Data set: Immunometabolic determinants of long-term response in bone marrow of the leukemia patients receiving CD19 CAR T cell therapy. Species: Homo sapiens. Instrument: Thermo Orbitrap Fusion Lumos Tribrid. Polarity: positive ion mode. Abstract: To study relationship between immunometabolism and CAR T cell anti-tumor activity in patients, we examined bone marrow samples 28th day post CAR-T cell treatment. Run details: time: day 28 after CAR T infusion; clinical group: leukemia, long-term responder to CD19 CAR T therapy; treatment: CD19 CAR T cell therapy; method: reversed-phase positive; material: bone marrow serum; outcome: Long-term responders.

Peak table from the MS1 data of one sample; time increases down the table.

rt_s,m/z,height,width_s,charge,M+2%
680,136.022,8.4e5,33,-,-
680,185.989,8.0e5,53,-,-
680,721.505,7.8e5,7,-,-
680,147.080,7.6e5,19,-,-
680,562.359,7.5e5,4,-,-
680,454.425,7.3e5,5,-,-
680,123.100,6.9e5,15,-,-
680,131.533,1.3e6,21,-,-
680,112.520,1.1e6,10,-,-
680,537.414,9.0e5,4,-,-
680,467.373,8.6e5,4,-,-
680,797.754,8.0e5,4,-,-
680,195.138,7.2e5,31,-,-
681,469.389,4.7e6,3,-,-
681,459.266,2.4e6,3,1,-
681,504.321,1.9e6,4,-,-
681,789.149,6.9e5,5,-,-
682,491.371,4.9e6,4,1,-
682,178.288,4.7e6,2,-,-
682,519.404,1.8e6,5,1,-
682,498.452,1.2e6,5,-,-
682,514.447,1.0e6,3,-,-
682,704.193,1.0e6,3,-,-
682,598.365,1.0e6,3,-,-
682,341.195,9.4e5,16,-,-
682,423.236,9.1e5,8,-,-
682,506.296,8.7e5,28,-,-
682,372.202,7.1e5,13,-,-
682,558.473,2.4e6,2,1,-
682,281.248,1.7e6,3,-,-
682,441.210,9.7e5,9,-,-
682,414.249,8.7e5,28,-,-
682,489.356,8.5e5,8,-,-
682,532.348,7.7e5,11,-,-
682,449.362,7.6e5,9,-,-
682,512.432,7.1e5,11,-,-
682,518.296,7.1e5,20,-,-
683,395.220,5.0e6,3,1,38
683,418.244,2.2e6,15,-,-
683,446.275,1.9e6,24,-,-
683,323.147,1.8e6,14,-,-
683,309.131,1.6e6,10,-,-
683,334.186,1.6e6,27,-,-
683,475.377,1.3e6,4,-,-
683,831.569,1.2e6,4,-,-
683,330.191,1.2e6,23,-,-
683,490.301,1.2e6,14,-,-
683,288.181,1.1e6,40,-,-
683,390.212,1.0e6,16,-,-
683,365.194,9.9e5,14,-,-
683,109.101,9.8e5,35,-,-
683,758.372,9.6e5,11,-,-
683,465.246,9.2e5,10,-,-
683,515.371,9.0e5,6,-,-
683,436.254,8.9e5,20,-,-
683,450.270,8.7e5,23,-,-
683,406.280,8.7e5,24,-,-
683,297.131,8.2e5,6,-,-
683,546.328,8.1e5,17,-,-
683,367.210,7.7e5,22,-,-
683,460.254,7.3e5,26,-,-
683,369.152,7.0e5,5,-,-
683,318.191,4.8e6,22,-,-
683,376.233,3.5e6,23,1,-
683,420.259,2.6e6,16,-,-
683,406.244,2.3e6,23,-,-
683,381.188,2.3e6,9,-,-
683,575.467,2.2e6,7,-,-
683,367.173,2.0e6,8,-,-
683,344.207,1.9e6,31,-,-
683,402.249,1.9e6,32,-,-
683,397.184,1.9e6,9,-,-
683,392.228,1.7e6,11,-,-
683,295.116,1.7e6,9,-,-
683,464.285,1.6e6,15,-,-
683,348.202,1.6e6,31,-,-
683,610.504,1.5e6,8,1,-
683,404.228,1.3e6,21,-,-
683,593.477,1.2e6,9,-,-
683,392.264,1.1e6,24,-,-
683,488.286,1.1e6,18,-,-
683,444.259,1.1e6,17,-,-
683,492.281,1.1e6,11,-,-
683,481.241,1.1e6,4,-,-
683,379.173,1.0e6,15,-,-
683,325.163,1.0e6,13,-,-
683,548.343,9.6e5,9,-,-
683,416.228,9.5e5,16,-,-
683,365.157,9.1e5,6,-,-
683,467.262,9.1e5,14,-,-
683,472.327,8.9e5,7,-,-
683,680.479,8.8e5,12,-,-
683,492.317,8.8e5,19,-,-
683,153.091,8.1e5,39,-,-
683,400.233,7.7e5,24,-,-
683,346.186,7.7e5,22,-,-
683,135.117,7.6e5,29,-,-
683,376.196,7.6e5,11,-,-
683,451.230,7.5e5,3,-,-
683,493.389,7.3e5,3,-,-
683,386.217,7.1e5,36,-,-
684,362.217,3.2e6,25,-,-
684,374.217,2.0e6,23,-,-
684,337.163,1.7e6,8,-,-
684,358.223,1.5e6,32,-,-
684,534.327,9.7e5,22,-,-
684,532.312,9.7e5,15,-,-
684,742.120,9.3e5,10,-,-
684,395.168,8.9e5,10,-,-
684,408.260,8.7e5,16,-,-
684,402.285,8.3e5,19,-,-
684,193.122,8.2e5,36,-,-
684,502.301,8.0e5,54,-,-
684,448.254,1.5e6,16,-,-
684,295.153,7.1e5,13,-,-
685,290.160,1.7e6,32,-,-
685,506.332,7.6e5,29,-,-
685,178.287,4.2e6,3,-,-
685,535.398,2.4e6,6,-,-
685,395.205,1.3e6,14,-,-
685,338.342,1.2e6,5,-,-
685,463.377,7.8e5,7,-,-
685,513.267,7.5e5,6,-,-
686,473.282,3.4e6,3,1,-
686,518.338,2.7e6,2,-,-
686,388.233,1.8e6,26,-,-
686,418.280,1.8e6,22,1,-
686,448.291,1.7e6,18,-,-
686,406.329,1.1e6,2,-,-
686,478.301,1.1e6,21,-,-
686,483.257,9.7e5,9,-,-
686,495.258,9.5e5,7,-,-
686,341.158,9.2e5,11,-,-
686,320.207,9.0e5,31,-,-
686,511.251,8.3e5,9,-,-
686,558.474,7.3e5,3,-,-
686,665.461,7.2e5,3,-,-
686,421.262,7.0e5,16,-,-
686,362.254,6.9e5,25,-,-
687,380.209,5.4e6,4,1,43
687,383.204,4.5e6,4,-,-
687,828.552,4.1e6,3,1,-
687,346.222,4.0e6,26,-,-
687,517.387,3.4e6,3,-,-
687,617.475,3.3e6,3,1,-
687,332.207,3.0e6,24,-,-
687,589.444,2.8e6,3,1,-
687,353.157,2.6e6,7,-,-
687,679.440,2.5e6,3,1,-
687,561.413,2.5e6,3,1,-
687,830.566,1.9e6,9,-,-
687,434.275,1.9e6,16,-,-
687,778.536,1.8e6,8,-,-
687,439.231,1.6e6,10,-,-
687,541.387,1.6e6,3,-,-
687,425.215,1.6e6,11,-,-
687,411.199,1.5e6,8,-,-
687,543.402,1.4e6,3,-,-
687,578.486,1.4e6,4,-,-
687,339.141,1.3e6,4,-,-
687,339.180,1.3e6,7,-,-
687,423.199,1.2e6,7,-,-
687,434.239,1.2e6,11,-,-
687,633.470,1.2e6,12,-,-
687,724.363,1.2e6,2,-,-
687,409.220,1.2e6,9,-,-
687,304.176,1.2e6,28,-,-
687,334.222,1.2e6,24,-,-
687,453.210,1.2e6,15,-,-
687,409.184,1.1e6,3,-,-
687,586.504,1.1e6,3,-,-
687,439.194,1.1e6,7,-,-
687,455.226,1.1e6,13,-,-
687,545.418,1.0e6,10,-,-
687,469.241,1.0e6,12,-,-
687,311.147,1.0e6,12,-,-
687,430.244,1.0e6,16,-,-
687,613.444,9.8e5,9,-,-
687,725.363,9.8e5,2,-,-
687,369.189,9.7e5,10,-,-
687,437.215,9.6e5,15,-,-
687,355.173,9.5e5,13,-,-
687,502.338,9.5e5,18,-,-
687,557.457,9.4e5,10,-,-
687,576.470,9.1e5,6,-,-
687,731.501,9.1e5,4,-,-
687,378.249,9.0e5,11,-,-
687,592.464,8.9e5,2,-,-
687,425.252,8.2e5,13,-,-
687,533.382,8.2e5,5,-,-
687,472.290,7.9e5,25,-,-
687,638.535,7.6e5,11,-,-
687,266.166,7.2e5,15,-,-
687,222.149,7.2e5,22,-,-
687,520.346,7.2e5,5,-,-
687,478.265,7.1e5,13,-,-
687,446.239,7.0e5,13,-,-
687,576.339,6.9e5,10,-,-
687,432.259,2.1e6,22,-,-
687,495.405,2.0e6,4,-,-
687,462.270,1.7e6,13,-,-
687,364.233,1.5e6,19,-,-
687,462.306,1.4e6,65,-,-
687,430.280,1.3e6,25,-,-
687,477.393,1.1e6,5,-,-
687,674.483,1.1e6,3,-,-
687,383.168,1.1e6,9,-,-
687,474.306,1.1e6,26,-,-
687,348.238,1.1e6,19,-,-
687,1001.288,8.2e5,15,-,-
687,547.435,8.1e5,7,-,-
687,453.246,7.9e5,14,-,-
687,399.200,7.8e5,10,-,-
687,353.194,7.6e5,9,-,-
687,479.262,7.4e5,6,-,-
688,416.265,1.8e6,31,-,-
688,432.296,1.2e6,26,-,-
688,372.238,1.1e6,16,-,-
688,488.322,9.9e5,32,-,-
688,328.212,9.5e5,32,-,-
688,413.216,8.1e5,7,-,-
688,325.201,7.7e5,32,-,-
688,352.233,7.3e5,27,-,-
688,379.210,7.0e5,8,-,-
688,390.249,3.2e6,28,1,-
688,404.264,3.1e6,32,1,-
688,482.324,2.2e6,13,-,-
688,316.176,1.4e6,26,-,-
688,294.134,1.0e6,19,-,-
688,516.317,8.3e5,26,-,-
688,421.368,7.5e5,5,-,-
689,302.197,2.3e6,32,-,-
689,278.139,2.0e6,32,-,-
689,460.291,1.6e6,29,-,-
689,330.228,1.4e6,28,-,-
689,360.202,1.4e6,27,-,-
689,316.212,1.4e6,28,-,-
689,474.270,1.0e6,18,-,-
689,344.243,8.8e5,66,-,-
689,772.536,7.8e5,3,-,-
689,360.238,2.6e6,30,1,-
689,431.352,7.6e5,9,-,-
689,177.127,6.9e5,12,-,-
690,314.196,1.5e6,31,-,-
690,998.288,1.1e6,18,1,95
691,374.254,1.7e6,30,-,-
691,458.275,1.0e6,30,-,-
691,753.526,8.2e5,9,-,-
691,193.122,7.2e5,6,-,-
691,400.269,7.0e5,61,-,-
691,766.537,1.1e6,29,-,-
691,733.514,1.1e6,10,-,-
691,405.373,1.1e6,5,-,-
691,139.112,7.4e5,14,-,-
692,249.148,3.1e6,3,-,-
692,249.647,2.2e6,3,-,-
692,468.441,2.1e6,4,1,-
692,250.145,1.8e6,4,-,-
692,423.384,1.7e6,4,-,-
692,523.436,1.7e6,4,-,-
692,190.999,1.2e6,3,-,-
692,341.305,1.0e6,4,-,-
692,782.948,8.7e5,10,-,-
692,481.241,6.9e5,2,-,-
692,387.775,1.2e6,2,-,-
692,711.501,7.2e5,5,-,-
693,178.287,2.9e6,4,-,-
693,767.538,9.0e5,28,-,-
694,112.519,7.0e5,6,-,-
695,607.253,3.1e6,4,1,-
695,642.189,2.8e6,5,1,-
695,641.190,1.9e6,4,-,-
695,683.216,1.4e6,7,1,-
695,667.186,9.3e5,3,-,-
695,791.554,8.2e5,4,-,-
695,853.598,8.0e5,5,-,-
695,165.114,7.4e5,6,-,-
695,879.609,6.9e5,5,-,-
695,1169.532,4.8e6,3,1,22
695,285.123,2.9e6,3,-,-
695,284.116,2.8e6,3,-,-
695,1168.523,2.5e6,3,-,-
695,1167.517,1.9e6,3,-,-
695,645.256,8.8e5,5,-,-
695,1191.514,8.0e5,2,-,-
695,178.292,7.4e5,5,-,-
695,611.185,7.3e5,5,-,-
695,1227.455,7.1e5,2,-,-
696,478.197,1.3e6,4,-,-
696,315.134,1.1e6,3,-,-
696,301.119,9.5e5,3,-,-
696,605.237,8.8e5,4,-,-
696,603.222,2.5e6,3,1,-
696,579.427,7.9e5,3,-,-
697,517.387,1.3e6,3,-,-
697,610.184,1.1e6,6,-,-
697,281.248,1.1e6,2,-,-
697,299.258,8.4e5,3,-,-
697,640.551,6.9e5,2,-,-
697,587.429,1.5e6,3,-,-
697,409.184,8.1e5,6,-,-
697,573.451,7.6e5,8,-,-
698,591.460,2.5e6,7,-,-
698,383.204,2.5e6,6,1,-
698,190.999,1.5e6,6,-,-
698,774.542,9.0e5,8,-,-
698,685.436,8.6e5,4,-,-
699,341.305,5.4e6,3,1,-
699,359.316,3.4e6,3,-,-
699,566.430,3.2e6,3,-,-
699,739.606,2.0e6,3,1,-
699,376.342,1.4e6,2,-,-
699,746.083,1.3e6,3,2,-
699,267.268,1.2e6,3,-,-
699,190.001,7.6e5,4,-,-
700,249.148,5.1e6,6,-,-
700,123.080,3.9e6,2,-,-
700,249.647,3.9e6,6,-,-
700,284.295,3.7e6,3,1,-
700,568.428,2.9e6,3,1,-
700,250.145,2.2e6,6,-,-
700,521.420,2.0e6,4,1,-
700,575.467,1.6e6,8,-,-
700,523.436,1.3e6,5,-,-
700,543.402,1.2e6,5,-,-
700,505.425,1.0e6,7,-,-
700,768.552,8.4e5,21,-,-
700,391.357,8.3e5,6,-,-
700,557.456,7.5e5,8,-,-
700,615.460,2.6e6,8,1,-
700,503.409,1.4e6,10,1,-
700,593.477,1.3e6,7,1,-
700,597.449,1.1e6,6,-,-
700,592.463,8.9e5,6,-,-
701,371.101,4.1e6,3,1,-
701,445.120,1.4e6,3,-,-
701,774.143,1.0e6,5,-,-
701,248.059,1.0e6,2,-,-
701,223.064,9.8e5,3,-,-
701,469.241,8.3e5,6,-,-
701,453.210,7.5e5,7,-,-
701,193.122,7.2e5,37,-,-
701,437.215,7.0e5,5,-,-
701,656.226,4.5e6,3,1,36
701,355.070,3.4e6,3,1,-
701,633.150,7.9e5,2,-,-
702,512.286,7.9e5,34,-,-
702,310.311,7.7e5,3,-,-
702,576.470,7.5e5,18,-,-
703,595.493,2.1e6,12,1,-
703,765.337,8.8e5,4,-,-
704,537.192,1.2e6,3,-,-
704,757.522,7.1e5,4,-,-
704,747.526,8.6e5,8,-,-
705,178.287,1.3e6,2,-,-
705,279.232,1.5e6,6,1,-
705,559.472,1.5e6,15,-,-
705,547.436,1.1e6,4,-,-
706,577.483,3.4e6,12,1,-
706,569.418,1.2e6,3,-,-
706,794.558,1.1e6,7,-,-
706,526.483,8.3e5,11,-,-
706,652.413,7.9e5,10,1,-
706,612.520,1.8e6,12,1,-
706,640.551,1.4e6,12,1,-
706,689.486,7.3e5,6,-,-
706,706.496,6.9e5,8,-,-
709,178.290,2.3e6,2,-,-
709,502.338,7.2e5,33,-,-
709,111.519,3.7e6,16,-,-
709,100.513,7.3e5,2,-,-
711,347.226,6.9e5,60,-,-
711,165.113,1.7e6,3,-,-
711,100.513,6.9e5,15,-,-
713,111.522,1.0e6,20,-,-
713,435.347,7.4e5,12,-,-
713,199.169,7.2e5,3,-,-
714,519.402,1.6e6,5,1,-
714,1194.817,1.5e6,4,1,48
715,178.287,1.8e6,6,-,-
715,217.105,1.6e6,41,-,-
715,261.131,7.0e5,9,-,-
716,423.252,1.1e6,5,-,-
717,473.318,2.6e6,3,-,-
717,518.375,1.2e6,5,-,-
717,444.296,1.0e6,71,-,-
717,346.186,7.2e5,11,-,-
717,800.345,7.1e5,8,1,-
717,123.080,5.1e6,33,-,-
717,934.640,2.5e6,3,1,-
717,597.449,1.2e6,13,-,-
717,350.217,9.4e5,11,-,-
717,520.312,8.3e5,33,-,-
718,625.382,1.1e6,4,1,-
718,779.544,8.0e5,8,-,-
719,670.440,1.8e6,4,1,-
719,344.207,1.6e6,76,-,-
719,330.228,1.5e6,34,-,-
719,536.165,1.3e6,4,-,-
719,741.524,9.0e5,11,-,-
